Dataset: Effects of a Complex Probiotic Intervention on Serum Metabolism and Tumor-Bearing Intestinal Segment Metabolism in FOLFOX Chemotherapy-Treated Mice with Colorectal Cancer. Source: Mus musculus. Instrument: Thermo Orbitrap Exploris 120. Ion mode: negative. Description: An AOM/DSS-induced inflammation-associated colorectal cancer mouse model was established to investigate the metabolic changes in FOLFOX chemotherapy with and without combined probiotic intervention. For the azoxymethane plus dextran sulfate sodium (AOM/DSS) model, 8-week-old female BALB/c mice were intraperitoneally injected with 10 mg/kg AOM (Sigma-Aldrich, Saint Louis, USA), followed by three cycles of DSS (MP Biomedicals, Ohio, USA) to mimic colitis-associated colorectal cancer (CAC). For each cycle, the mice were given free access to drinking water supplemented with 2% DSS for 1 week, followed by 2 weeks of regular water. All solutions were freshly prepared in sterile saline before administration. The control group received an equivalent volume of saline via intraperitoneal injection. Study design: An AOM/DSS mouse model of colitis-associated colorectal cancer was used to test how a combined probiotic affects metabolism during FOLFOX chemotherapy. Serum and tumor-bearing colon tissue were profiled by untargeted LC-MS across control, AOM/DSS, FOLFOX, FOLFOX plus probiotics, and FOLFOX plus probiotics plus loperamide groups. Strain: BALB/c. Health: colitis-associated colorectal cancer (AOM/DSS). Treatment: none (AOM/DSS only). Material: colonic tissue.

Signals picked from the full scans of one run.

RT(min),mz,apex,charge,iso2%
1.89,452.276,4.5e5,-,-
1.89,261.090,4.1e5,-,-
1.89,667.354,3.9e5,-,-
1.89,666.357,3.9e5,-,-
1.89,532.339,3.6e5,-,-
1.89,251.976,3.5e5,-,-
1.89,831.499,3.4e5,-,-
1.89,782.496,2.2e5,-,-
1.89,324.086,1.8e5,-,-
1.91,450.261,3.7e5,-,-
1.91,198.051,1.4e5,-,-
1.91,113.035,1.1e5,-,-
1.92,807.499,9.5e5,1,24
1.92,786.526,9.3e5,1,-
1.92,171.040,8.2e5,-,-
1.92,419.105,8.0e5,-,-
1.92,853.432,6.8e5,-,-
1.92,441.087,6.7e5,-,-
1.92,704.361,5.5e5,1,-
1.92,409.083,4.2e5,-,-
1.92,289.054,4.2e5,-,-
1.92,425.061,3.0e5,-,-
1.92,610.370,3.0e5,-,-
1.92,127.051,2.3e5,-,-
1.92,784.510,2.0e5,-,-
1.92,388.086,1.7e5,-,-
1.92,308.000,1.3e5,-,-
1.93,235.108,1.1e6,-,-
1.93,825.213,7.8e5,1,-
1.93,325.106,7.7e5,-,-
1.93,504.307,6.8e5,1,-
1.93,646.356,6.3e5,-,-
1.93,366.104,4.2e5,-,-
1.93,847.380,3.4e5,-,-
1.93,612.386,3.2e5,-,-
1.93,760.510,2.9e5,-,-
1.93,730.377,2.6e5,-,-
1.93,863.354,2.4e5,-,-
1.93,530.171,2.0e5,-,-
1.93,639.136,1.6e5,-,-
1.93,863.170,1.2e5,-,-
1.94,571.128,9.1e5,1,-
1.94,530.300,8.9e5,-,-
1.94,352.123,8.8e5,1,-
1.94,1093.478,8.0e5,-,-
1.94,798.379,5.3e5,-,-
1.94,874.417,5.1e5,-,-
1.94,841.186,4.2e5,1,-
1.94,1071.312,3.5e5,-,-
1.94,280.066,2.7e5,-,-
1.94,439.094,2.4e5,-,-
1.94,282.082,2.3e5,-,-
1.94,888.210,1.8e5,-,-
1.94,669.333,1.7e5,-,-
1.94,212.082,1.7e5,-,-
1.94,682.331,1.6e5,-,-
1.94,352.088,1.6e5,-,-
1.94,72.993,1.6e5,-,-
1.94,637.104,1.3e5,-,-
1.94,194.056,1.2e5,-,-
1.95,89.029,1.1e6,-,-
1.95,1016.466,1.0e6,-,-
1.95,975.638,4.6e5,-,-
1.95,760.387,4.5e5,-,-
1.95,281.050,3.4e5,-,-
1.95,770.369,2.7e5,-,-
1.95,263.039,2.7e5,-,-
1.95,696.368,2.6e5,-,-
1.95,647.162,2.1e5,-,-
1.95,663.130,1.6e5,-,-
1.95,370.022,1.3e5,-,-
1.96,582.339,1.1e6,-,-
1.96,89.019,1.0e6,-,-
1.96,190.051,9.2e5,-,-
1.96,1014.451,8.2e5,-,-
1.96,179.055,6.9e5,-,-
1.96,89.030,6.8e5,-,-
1.96,620.130,6.6e5,1,-
1.96,261.045,6.2e5,-,-
1.96,543.303,6.0e5,-,-
1.96,837.435,5.4e5,-,-
1.96,291.056,5.4e5,-,-
1.96,89.046,5.1e5,-,-
1.96,555.305,4.3e5,-,-
1.96,579.243,4.0e5,-,-
1.96,89.038,3.8e5,-,-
1.96,565.285,3.8e5,-,-
1.96,307.033,3.6e5,-,-
1.96,469.104,3.2e5,-,-
1.96,221.011,3.1e5,-,-
1.96,390.168,2.8e5,-,-
1.96,768.354,2.7e5,-,-
1.96,453.164,2.6e5,-,-
1.96,581.260,2.4e5,-,-
1.96,492.344,2.4e5,-,-
1.96,290.059,2.3e5,-,-
1.96,115.021,2.3e5,-,-
1.96,630.324,2.2e5,-,-
1.96,507.072,1.9e5,-,-
1.96,455.071,1.6e5,-,-
1.96,904.184,1.6e5,-,-
1.96,293.149,1.4e5,-,-
1.96,233.154,1.2e5,-,-
1.97,466.292,9.9e5,-,-
1.97,563.269,6.0e5,-,-
1.97,174.001,5.6e5,-,-
1.97,89.031,5.2e5,-,-
1.97,277.023,4.7e5,-,-
1.97,564.364,4.4e5,-,-
1.97,89.015,4.0e5,-,-
1.97,325.031,3.0e5,-,-
1.97,658.085,2.9e5,-,-
1.97,189.975,2.5e5,-,-
1.97,189.055,2.2e5,-,-
1.97,346.063,2.0e5,-,-
1.97,442.068,1.3e5,-,-
1.98,748.425,1.0e6,-,-
1.98,215.139,8.4e5,-,-
1.98,811.420,7.0e5,1,-
1.98,89.046,3.9e5,-,-
1.98,210.037,2.3e5,-,-
1.98,341.004,2.2e5,-,-
1.98,264.020,1.4e5,-,-
1.99,537.254,7.2e5,-,-
1.99,526.313,6.7e5,-,-
1.99,247.013,5.8e5,-,-
1.99,553.228,5.5e5,-,-
1.99,515.271,4.5e5,-,-
1.99,145.050,4.1e5,-,-
1.99,275.056,2.6e5,-,-
1.99,249.078,1.6e5,-,-
1.99,97.004,1.2e5,-,-
1.99,474.074,1.0e5,-,-
1.99,268.030,8.5e4,-,-
2.00,538.349,1.0e6,1,-
2.00,732.393,9.5e5,1,-
2.00,122.024,7.3e5,-,-
2.00,549.290,7.0e5,-,-
2.00,527.309,6.3e5,-,-
2.00,526.349,5.0e5,-,-
2.00,565.264,4.3e5,-,-
2.00,541.328,3.5e5,-,-
2.00,546.315,2.0e5,-,-
2.00,98.028,1.3e5,-,-
2.00,256.019,1.2e5,-,-
2.00,157.994,9.7e4,-,-
2.02,231.035,3.8e5,-,-
2.02,434.053,1.9e5,-,-
2.02,234.009,1.7e5,-,-
2.02,721.080,1.5e5,-,-
2.02,135.894,9.2e4,-,-
2.02,359.024,9.0e4,-,-
2.02,327.027,8.8e4,-,-
2.02,156.066,8.5e4,-,-
2.02,160.935,8.2e4,-,-
2.03,706.377,5.7e5,-,-
2.03,539.248,4.6e5,-,-
2.03,501.292,4.5e5,-,-
2.03,171.014,3.6e5,-,-
2.03,249.987,1.8e5,-,-
2.03,431.078,1.6e5,-,-
2.03,466.000,1.2e5,-,-
2.03,493.303,1.2e5,-,-
2.03,425.982,1.1e5,-,-
2.03,410.008,7.9e4,-,-
2.03,148.040,7.6e4,-,-
2.04,512.334,8.8e5,-,-
2.04,523.274,6.3e5,-,-
2.04,515.308,2.4e5,-,-
2.04,313.038,1.2e5,-,-
2.04,233.029,1.0e5,-,-
2.04,366.053,9.7e4,-,-
2.04,100.029,7.6e4,-,-
2.05,424.282,3.2e5,-,-
2.05,447.052,2.0e5,-,-
2.05,537.978,1.2e5,-,-
2.05,329.014,1.1e5,-,-
2.05,330.202,1.0e5,-,-
2.05,241.216,9.7e4,-,-
2.05,119.016,9.3e4,-,-
2.05,183.027,8.2e4,-,-
2.06,155.009,4.6e5,-,-
2.06,450.026,2.6e5,-,-
2.06,437.027,2.0e5,-,-
2.06,196.047,1.6e5,-,-
2.06,468.975,1.4e5,-,-
2.06,239.987,1.0e5,-,-
2.06,553.953,9.6e4,-,-
2.06,412.058,8.9e4,-,-
2.07,157.025,4.2e5,-,-
2.07,467.300,3.5e5,1,-
2.07,109.040,3.1e5,-,-
2.07,453.001,3.0e5,-,-
2.07,113.035,1.8e5,-,-
2.07,243.898,1.7e5,-,-
2.07,158.988,1.3e5,-,-
2.07,213.016,1.0e5,-,-
2.07,135.920,9.2e4,-,-
2.07,428.036,8.2e4,-,-
2.07,535.004,8.0e4,-,-
